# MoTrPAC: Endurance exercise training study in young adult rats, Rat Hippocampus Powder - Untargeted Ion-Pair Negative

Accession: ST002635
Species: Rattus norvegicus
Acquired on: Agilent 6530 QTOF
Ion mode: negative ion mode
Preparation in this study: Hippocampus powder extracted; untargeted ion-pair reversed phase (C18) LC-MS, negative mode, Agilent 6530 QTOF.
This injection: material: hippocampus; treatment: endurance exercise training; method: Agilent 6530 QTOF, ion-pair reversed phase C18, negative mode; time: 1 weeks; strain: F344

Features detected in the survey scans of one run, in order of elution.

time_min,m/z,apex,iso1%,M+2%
0.16,618.921,1.0e3,-,-
0.18,618.912,1.0e3,-,-
0.21,540.971,1.2e3,-,-
0.25,127.002,1.1e3,-,-
0.26,234.976,1.4e3,-,-
0.26,214.181,1.4e3,-,-
0.28,310.203,2.3e3,-,-
0.31,640.946,1.0e3,-,-
0.33,642.946,9.7e2,-,-
0.33,656.970,9.0e2,-,-
0.36,119.035,1.1e3,-,-
0.36,536.911,9.0e2,-,-
0.36,564.980,8.8e2,-,-
0.46,634.897,1.3e3,-,-
0.46,574.950,1.2e3,-,-
0.48,374.992,1.3e3,-,-
0.48,694.906,8.9e2,-,-
0.48,708.879,8.8e2,-,-
0.50,618.926,9.0e2,-,-
0.51,638.968,1.2e3,-,-
0.53,654.942,9.0e2,-,-
0.55,59.015,2.3e3,-,-
0.55,610.909,1.2e3,-,-
0.56,614.919,1.3e3,-,-
0.56,696.925,1.0e3,-,-
0.56,732.928,9.3e2,-,-
0.58,698.941,1.2e3,-,-
0.58,656.942,1.0e3,-,-
0.58,650.928,9.3e2,-,-
0.58,690.917,8.9e2,-,-
0.61,440.969,1.2e3,-,-
0.61,558.955,9.5e2,-,-
0.61,545.013,9.0e2,-,-
0.63,552.883,1.1e3,-,-
0.65,616.933,1.2e3,-,-
0.66,612.903,8.7e2,-,-
0.68,616.926,2.0e3,-,-
0.68,700.931,8.8e2,-,-
0.70,574.959,1.5e3,-,-
0.70,698.931,1.2e3,-,-
0.70,740.926,8.9e2,-,-
0.73,736.901,8.7e2,-,-
0.78,674.946,1.1e3,-,-
0.78,618.915,1.0e3,-,-
0.80,698.941,1.0e3,-,-
0.80,532.919,9.5e2,-,-
0.80,652.906,9.0e2,-,-
0.81,816.916,1.1e3,-,-
0.81,658.941,9.7e2,-,-
0.83,600.955,1.1e3,-,-
0.83,704.976,8.9e2,-,-
0.86,576.935,1.3e3,-,-
0.86,718.887,9.6e2,-,-
0.88,534.917,1.7e3,-,-
0.88,340.992,1.2e3,-,-
0.88,574.953,1.1e3,-,-
0.88,656.956,9.4e2,-,-
0.90,158.939,9.0e2,-,-
0.93,634.886,1.1e3,-,-
0.96,1037.931,2.0e3,-,-
1.00,523.016,2.9e3,-,-
1.03,914.928,1.9e3,-,-
1.05,365.054,3.7e3,-,-
1.05,953.957,2.5e3,-,-
1.05,660.005,2.5e3,-,-
1.05,1150.921,2.4e3,-,-
1.05,465.038,2.1e3,-,-
1.06,1132.939,4.0e3,61,73
1.06,1036.957,3.8e3,-,-
1.06,1020.984,3.3e3,-,-
1.06,1052.935,3.0e3,60,-
1.06,1051.938,1.7e3,-,-
1.08,968.932,3.2e3,-,-
1.08,1192.918,1.9e3,-,-
1.10,1016.949,4.0e3,63,-
1.10,397.006,3.1e3,-,-
1.10,895.063,1.8e3,-,-
1.10,1120.958,1.6e3,-,-
1.11,942.862,4.1e3,-,-
1.11,1164.427,3.9e3,145,-
1.11,1180.405,3.9e3,120,-
1.11,1026.869,3.9e3,-,-
1.11,863.989,3.8e3,75,-
1.11,1082.418,3.7e3,152,-
1.11,1074.432,3.6e3,-,-
1.11,1163.428,3.3e3,-,-
1.11,1106.443,3.2e3,90,71
1.11,1171.411,3.2e3,-,-
1.11,1090.403,3.2e3,-,-
1.11,982.934,3.1e3,-,-
1.11,945.997,3.1e3,-,-
1.11,1048.961,3.1e3,84,-
1.11,1148.446,3.1e3,129,-
1.11,1122.426,3.0e3,-,-
1.11,1081.419,3.0e3,-,-
1.11,486.036,3.0e3,-,-
1.11,999.912,2.8e3,-,-
1.11,1197.444,2.7e3,165,-
1.11,1188.445,2.6e3,-,-
1.11,846.878,2.4e3,-,-
1.11,1179.405,2.4e3,-,-
1.11,1138.406,2.3e3,-,-
1.11,1089.412,2.3e3,-,-
1.11,979.021,2.2e3,-,-
1.11,701.052,2.0e3,-,-
1.11,1017.451,1.9e3,130,-
1.11,1125.984,1.8e3,-,-
1.13,983.938,4.0e3,-,-
1.13,1047.898,3.9e3,-,-
1.13,1137.900,3.9e3,-,-
1.13,1107.937,3.8e3,-,-
1.13,1097.950,3.6e3,-,-
1.13,1025.930,3.6e3,-,-
1.13,1155.434,3.5e3,93,74
1.13,1097.890,3.5e3,-,-
1.13,1130.409,3.2e3,-,-
1.13,159.000,3.2e3,-,-
1.13,602.989,3.2e3,-,-
1.13,650.914,3.2e3,-,-
1.13,1025.441,3.0e3,-,-
1.13,1065.448,2.8e3,194,-
1.13,684.998,2.7e3,-,-
1.13,748.897,2.7e3,-,-
1.13,1024.437,2.6e3,-,-
1.13,950.912,2.6e3,-,-
1.13,941.929,2.6e3,-,-
1.13,536.955,2.5e3,-,-
1.13,881.039,2.2e3,-,-
1.13,685.079,2.1e3,-,-
1.13,998.912,2.1e3,-,-
1.13,1126.960,1.7e3,-,-
1.14,967.957,2.6e3,-,-
1.14,487.033,2.1e3,-,-
1.14,1181.952,1.9e3,-,-
1.23,316.117,3.6e3,-,-
1.23,278.982,3.5e3,-,-
1.24,679.131,3.2e3,-,-
1.24,917.258,3.1e3,-,-
1.24,596.165,2.6e3,-,-
1.24,528.107,2.6e3,-,-
1.24,794.109,2.5e3,-,-
1.24,271.005,2.4e3,-,-
1.26,459.141,3.3e3,-,-
1.26,537.005,1.8e3,-,-
1.26,464.077,1.2e3,-,-
1.28,394.107,1.9e3,-,-
1.28,993.306,1.2e3,-,-
1.28,528.204,9.3e2,-,-
1.29,470.132,3.3e3,-,-
1.29,466.124,3.0e3,-,-
1.29,727.230,2.6e3,-,-
1.29,669.205,9.0e2,-,-
1.31,601.202,4.1e3,-,-
1.31,364.092,2.6e3,-,-
1.31,664.302,1.8e3,-,-
1.31,738.326,1.2e3,-,-
1.31,1188.581,1.2e3,-,-
1.31,487.179,1.1e3,-,-
1.33,1073.395,3.3e3,38,-
1.33,407.201,2.7e3,-,-
1.33,669.340,2.4e3,-,-
1.33,1173.067,1.9e3,-,-
1.33,276.132,1.9e3,-,-
1.33,519.223,1.9e3,-,-
1.33,628.177,1.4e3,-,-
1.33,664.213,1.2e3,-,-
1.34,1045.009,3.5e3,30,-
1.34,1079.450,2.3e3,58,-
1.34,430.151,2.1e3,-,-
1.34,686.236,1.6e3,-,-
1.36,796.284,2.7e3,-,-
1.36,277.059,1.9e3,-,-
1.36,169.062,1.7e3,-,-
1.36,676.320,1.7e3,-,-
1.36,670.266,1.6e3,-,-
1.36,545.253,1.5e3,-,-
1.38,283.114,3.8e3,-,-
1.38,590.267,1.3e3,-,-
1.39,196.029,1.2e3,-,-
1.41,1008.275,2.3e3,-,-
1.41,1030.256,1.9e3,-,-
1.41,425.146,1.5e3,-,-
1.41,265.026,1.5e3,-,-
1.41,553.119,1.5e3,-,-
1.41,800.216,1.4e3,-,-
1.41,59.015,1.2e3,-,-
1.41,633.120,9.2e2,-,-
1.43,1060.270,3.5e3,52,-
1.43,422.051,3.2e3,-,-
1.43,1040.204,3.0e3,39,-
1.43,758.169,2.7e3,-,-
1.43,835.158,2.5e3,-,-
1.43,1181.226,2.5e3,-,-
1.43,694.139,2.4e3,-,-
1.43,617.148,2.2e3,-,-
1.43,830.230,2.2e3,-,-
1.43,941.234,1.9e3,-,-
1.43,689.210,1.9e3,-,-
1.43,857.139,1.8e3,-,-
1.43,1098.224,1.7e3,-,-
1.43,998.160,1.6e3,-,-
1.43,1056.175,1.6e3,-,-
1.43,1102.317,1.6e3,-,-
1.43,1139.175,1.4e3,-,-
1.43,820.279,1.4e3,-,-
1.43,961.297,1.4e3,-,-
1.43,383.100,1.3e3,-,-
1.43,890.248,1.1e3,-,-
1.43,792.103,1.1e3,-,-
1.44,746.136,4.1e3,-,-
1.44,899.186,2.9e3,41,-
1.44,971.248,2.5e3,-,-
1.44,1159.240,2.1e3,-,-
1.44,1082.252,2.1e3,34,-
1.44,563.070,2.0e3,-,-
1.44,915.157,1.7e3,-,-
1.44,1197.194,1.2e3,-,-
1.44,976.175,1.2e3,-,-
1.44,477.971,1.2e3,-,-
1.44,921.168,1.0e3,-,-
1.46,314.028,3.5e3,-,-
1.46,1092.202,3.3e3,46,21
1.46,925.107,3.1e3,-,-
1.46,643.070,2.8e3,-,-
1.46,318.987,2.4e3,-,-
1.46,1112.267,2.2e3,33,-
1.46,967.154,2.0e3,41,-
1.46,486.080,1.6e3,-,-
1.46,1029.176,1.5e3,54,-
1.46,989.136,1.2e3,-,-
1.46,116.072,1.1e3,-,-
1.46,943.074,1.1e3,-,-
1.46,1062.185,1.1e3,-,-
1.46,1150.216,9.2e2,-,-
1.48,931.118,2.8e3,-,-
1.48,1108.171,2.0e3,44,36
1.48,1114.183,1.7e3,31,-
1.48,1193.170,1.2e3,-,-
1.49,1191.172,4.1e3,-,-
1.49,810.165,2.9e3,-,-
1.49,1110.088,1.5e3,60,-
1.49,973.168,1.4e3,-,-
1.49,1134.250,1.3e3,-,-
1.49,1150.124,1.2e3,47,-
1.49,649.080,1.0e3,-,-
1.49,985.123,9.9e2,-,-
1.49,562.071,9.7e2,-,-
1.49,832.144,9.3e2,-,-
1.49,1126.140,8.7e2,-,-
1.51,174.041,2.3e3,-,-
1.51,1051.156,2.0e3,35,-
1.51,1130.154,1.8e3,36,-
1.51,242.078,1.7e3,-,-
1.51,910.139,1.5e3,-,-
1.51,669.145,1.4e3,-,-
1.51,173.011,1.2e3,-,-
1.51,769.120,1.2e3,-,-
1.51,926.110,1.2e3,-,-
1.51,1128.056,1.0e3,-,-
1.51,1146.127,9.2e2,-,-
1.53,784.088,3.2e3,24,-
1.53,951.183,3.0e3,-,-
1.53,1088.105,2.9e3,-,-
1.53,1066.124,2.8e3,-,-
1.53,742.040,2.7e3,23,-
1.53,826.135,1.6e3,-,-
1.53,802.058,1.3e3,-,-
1.53,993.230,1.2e3,-,-
1.53,1084.093,1.2e3,-,-
1.53,1148.126,1.1e3,-,-
1.53,1166.093,1.0e3,-,-
1.53,984.006,9.1e2,-,-
1.54,303.013,4.2e3,-,-
1.54,1172.198,9.3e2,-,-
1.56,986.126,3.6e3,30,-
1.56,947.089,2.8e3,-,-
1.56,1072.136,2.6e3,36,-
1.56,1104.075,1.4e3,-,-
1.56,1064.026,1.1e3,-,-
1.56,1009.106,1.1e3,-,-
1.56,665.051,1.0e3,-,-
1.58,726.070,3.3e3,24,-
1.58,963.054,1.1e3,-,-
1.59,1149.126,4.0e3,-,-
1.59,1165.096,2.6e3,-,-
1.59,764.024,2.4e3,-,-
1.59,806.071,1.9e3,-,-
1.59,1024.074,1.9e3,42,-
1.59,790.099,1.9e3,-,-
1.59,1086.091,1.1e3,-,-
1.61,585.051,3.6e3,24,-
1.61,1008.108,3.1e3,-,-
1.61,601.021,3.0e3,-,-
1.61,1171.108,2.6e3,-,-
1.61,1127.144,2.1e3,46,-
1.61,889.070,2.1e3,28,-
1.61,965.057,1.3e3,-,-
1.61,1192.176,1.3e3,-,-
1.61,760.008,1.2e3,-,-
1.61,1042.041,1.1e3,-,-
1.61,222.015,1.0e3,-,-
1.63,867.088,4.0e3,26,-
1.63,460.004,3.3e3,-,-
1.63,883.060,3.0e3,-,-
1.63,239.937,2.9e3,17,-
1.63,1187.078,2.9e3,35,-
1.63,905.041,2.5e3,-,-
1.63,1046.059,2.5e3,39,-
1.63,1030.089,2.4e3,-,-
1.63,1094.118,1.7e3,-,-
1.63,1106.078,1.6e3,-,-
1.63,921.011,1.2e3,-,-
1.63,1193.090,1.2e3,-,-
1.63,901.027,1.2e3,-,-
1.63,923.009,1.1e3,-,-
1.63,618.989,1.1e3,-,-
1.64,623.004,2.2e3,-,-
1.64,466.014,2.0e3,-,-
1.64,911.054,1.7e3,-,-
1.64,942.994,1.4e3,-,-
1.64,1084.010,1.2e3,64,65
1.64,779.992,1.1e3,-,-
1.64,1105.990,1.1e3,-,-
1.64,944.992,1.0e3,-,-
1.64,803.971,1.0e3,-,-
1.64,384.085,9.8e2,-,-
1.64,1166.007,9.7e2,-,-
1.66,383.098,2.8e3,-,-
1.66,607.032,2.5e3,-,-
1.66,748.052,2.4e3,-,-
1.66,927.022,2.2e3,-,-
1.66,786.004,1.7e3,-,-
1.66,1068.043,1.6e3,-,-
1.66,770.034,1.3e3,-,-
1.66,640.972,1.0e3,-,-
1.66,985.038,1.0e3,-,-
1.66,541.998,1.0e3,-,-
1.66,801.978,8.8e2,-,-
1.68,644.984,1.5e3,-,-
1.68,969.071,1.4e3,-,-
1.68,1112.001,1.2e3,-,-
1.68,1127.973,1.0e3,-,-
1.68,970.989,9.7e2,-,-
1.68,986.955,9.4e2,-,-
1.68,964.975,8.9e2,-,-
1.69,481.986,1.3e3,-,-
1.69,949.004,1.2e3,-,-
1.69,807.983,1.1e3,-,-
1.69,823.955,1.1e3,-,-
1.69,828.051,1.0e3,-,-
1.73,243.062,1.8e3,-,-
1.73,194.906,1.0e3,-,-
1.74,401.985,1.3e3,-,-
1.76,117.929,1.6e3,-,-
1.78,111.020,2.4e3,-,-
1.78,1033.990,9.9e2,-,-
1.78,573.019,9.8e2,-,-
1.78,61.990,9.0e2,-,-
1.78,145.062,8.9e2,-,-
1.79,230.047,2.7e3,-,-
1.79,124.008,2.5e3,-,-
1.79,375.134,2.3e3,-,-
1.79,319.077,2.1e3,-,-
1.79,406.009,1.5e3,-,-
1.79,306.034,1.0e3,-,-
1.79,572.016,9.9e2,-,-
1.79,491.015,8.9e2,-,-
1.81,148.044,1.8e3,-,-
1.81,388.036,1.7e3,-,-
1.81,481.993,1.2e3,-,-
1.81,233.022,1.2e3,-,-
1.81,477.065,1.0e3,-,-
1.81,559.066,8.9e2,-,-
1.81,476.060,8.8e2,-,-
1.84,470.038,1.8e3,-,-
1.84,488.011,1.4e3,-,-
1.84,646.000,1.2e3,-,-
1.84,146.966,1.2e3,-,-
1.84,663.980,8.9e2,-,-
1.84,581.970,8.7e2,-,-
1.86,552.042,1.3e3,-,-
1.86,563.993,1.1e3,-,-
1.88,141.018,2.6e3,-,-
1.88,234.976,1.8e3,-,-
1.88,456.994,1.0e3,-,-
1.88,483.988,8.8e2,-,-
1.89,130.945,2.9e3,-,-
1.89,556.972,2.2e3,-,-
1.89,299.007,1.4e3,-,-
1.89,469.030,9.4e2,-,-
1.91,558.968,1.1e3,-,-
1.91,658.943,9.8e2,-,-
1.91,132.924,9.6e2,-,-
1.91,398.982,9.4e2,-,-
1.93,217.004,1.9e3,-,-
1.93,538.998,1.5e3,-,-
1.93,720.974,1.3e3,-,-
1.93,674.943,9.9e2,-,-
1.93,616.929,9.7e2,-,-
1.93,627.016,9.4e2,-,-
